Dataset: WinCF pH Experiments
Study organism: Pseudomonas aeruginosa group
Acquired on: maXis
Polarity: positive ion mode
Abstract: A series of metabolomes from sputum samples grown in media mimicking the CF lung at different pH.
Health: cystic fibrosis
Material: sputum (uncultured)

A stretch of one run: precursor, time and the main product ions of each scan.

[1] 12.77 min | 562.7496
- MAJOR, > 20 %: 124.119 140.121 166.140 174.074 202.142 219.154 265.206 271.258 278.294 284.319 321.305 331.111 369.194 373.316 377.688 436.199 478.664 510.714 510.759 515.587 518.711 520.730 536.704 544.729 546.737 559.715 560.661 562.752

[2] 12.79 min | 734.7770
- MAJOR, > 20 %: 184.125
- MINOR, ≤ 20 %: 147.150 176.208 183.888 292.021 301.252 368.442 379.309 379.406 391.112 433.315 439.432 449.078 465.427 466.663 470.002 481.584 481.692 492.683 494.708 495.713 510.709 511.722 512.703 538.595 564.732 564.779 591.731 593.715 599.265 676.923 725.298 731.807 731.850 733.039 734.777

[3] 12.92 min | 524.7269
- MAJOR, > 20 %: 522.744 524.725
- MINOR, ≤ 20 %: 112.146 118.127 121.156 177.043 268.030 312.230 316.771 365.127 385.148 457.553 468.672 478.668 490.694 492.686 493.717 504.717 506.664 506.710 507.708 521.742

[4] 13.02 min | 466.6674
- MAJOR, > 20 %: 466.669
- MINOR, ≤ 20 %: 107.993 109.135 133.123 134.134 135.170 163.042 164.964 216.197 237.180 243.207 263.147 263.238 267.181 272.268 279.227 287.249 287.314 299.247 309.293 315.244 319.355 355.226 376.423 411.437 415.479 419.395 464.673 465.084 465.165

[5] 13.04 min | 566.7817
- MAJOR, > 20 %: 179.197 201.027 281.247 300.368 311.383 464.654 482.682 510.700 520.729 564.787 566.789
- MINOR, ≤ 20 %: 62.009 117.120 127.013 150.070 189.193 219.198 237.168 253.264 271.193 273.233 275.073 294.202 345.961 463.773 466.665 478.661 492.687 521.713 521.760 536.764 549.477 564.307

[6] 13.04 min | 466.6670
- MAJOR, > 20 %: 466.665
- MINOR, ≤ 20 %: 100.138 118.120 124.126 135.040 142.974 155.198 176.116 177.106 178.203 185.035 189.108 192.084 203.209 204.239 251.227 317.192 324.237 329.175 333.350 337.172 337.267 337.413 399.249 421.392 427.335 451.791 460.085

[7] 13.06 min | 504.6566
- MAJOR, > 20 %: 504.657
- MINOR, ≤ 20 %: 120.998 122.968 138.940 176.118 181.054 207.236 221.198 231.135 235.194 236.137 251.234 263.199 273.240 277.191 281.210 292.099 339.395 350.885 363.392 368.103 371.279 405.294 423.051 435.436 451.474 457.535 459.383 459.859 461.408 476.667 480.015 483.501 487.527 501.532 502.740

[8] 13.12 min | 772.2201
- MAJOR, > 20 %: 184.106 760.725
- MINOR, ≤ 20 %: 165.139 180.817 185.111 204.082 206.926 232.932 255.105 337.339 388.357 410.936 418.994 452.840 469.342 494.652 570.068 627.377 632.686 634.979 698.609 718.739 723.642 756.700 757.683 758.681 758.719 759.683 761.726 762.738 762.842 768.641 768.716 769.716 770.591 770.705

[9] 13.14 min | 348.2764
- MAJOR, > 20 %: 148.115 230.181
- MINOR, ≤ 20 %: 107.082 109.099 124.111 125.114 149.114 149.140 149.174 150.137 161.140 163.030 164.963 165.093 165.144 166.129 176.111 186.952 191.123 197.189 202.127 206.179 207.161 231.133 231.185 231.242 232.168 240.147 248.198 248.215 249.177 273.225 289.253 291.213 324.283 346.203

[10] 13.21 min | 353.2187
- MAJOR, > 20 %: 124.087 148.087 149.069 230.138
- MINOR, ≤ 20 %: 64.014 90.975 123.116 125.084 149.088 158.968 165.073 165.119 172.077 173.085 177.125 179.101 180.909 184.070 189.108 213.110 214.258 216.919 221.901 223.141 225.123 228.130 230.288 231.134 254.135 270.154 270.236 271.067 271.175 288.858 334.163 349.249

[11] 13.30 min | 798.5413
- MAJOR, > 20 %: 184.073
- MINOR, ≤ 20 %: 146.985 158.968 177.117 184.894 204.039 230.756 236.905 337.292 446.116 451.160 478.345 504.345 507.355 526.318 533.807 577.528 582.845 596.209 627.288 651.991 657.576 661.870 663.267 670.849 685.748 717.687 723.546 739.468 741.466 750.734 761.623 761.754 773.518 783.562 798.547

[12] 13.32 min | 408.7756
- MAJOR, > 20 %: 163.016 184.075 240.105 264.270 295.193 313.203 331.216 332.218 335.167 337.182 339.220 355.193 356.194
- MINOR, ≤ 20 %: 95.087 126.002 165.101 181.025 193.022 214.919 223.041 248.245 268.153 288.886 297.254 308.908 315.960 321.206 323.252 329.178 338.182 341.226 346.226 353.170 357.246 362.866 380.880

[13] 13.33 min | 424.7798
- MAJOR, > 20 %: 343.196 344.197 361.206
- MINOR, ≤ 20 %: 150.047 162.946 163.012 191.870 244.137 246.919 257.953 261.158 266.914 284.176 285.128 312.138 313.207 325.217 326.915 335.160 336.880 338.181 345.205 347.211 355.190 359.245 362.209 364.228 374.899 381.913 391.336 392.867 407.031 417.866 418.349 419.261 420.246

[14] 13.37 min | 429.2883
- MAJOR, > 20 %: 203.055 283.261 313.737 321.211 331.213 335.162 337.181 339.178 339.218 355.191 356.200 357.232
- MINOR, ≤ 20 %: 239.234 250.948 251.128 256.012 265.137 272.164 274.014 278.126 281.941 312.829 314.202 316.783 316.974 324.697 325.872 329.168 337.986 348.824 355.142 356.738 357.384 375.949 399.299 418.832

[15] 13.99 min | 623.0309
- MAJOR, > 20 %: 274.695 477.988 540.009 541.013 557.997 623.035
- MINOR, ≤ 20 %: 105.983 142.947 173.899 269.936 353.939 365.132 376.863 389.136 393.978 406.797 413.968 415.965 415.979 426.983 434.114 452.034 455.982 466.882 466.986 505.095 509.178 524.971 525.745 528.661 529.896 548.166 553.134 583.075 602.023 612.972
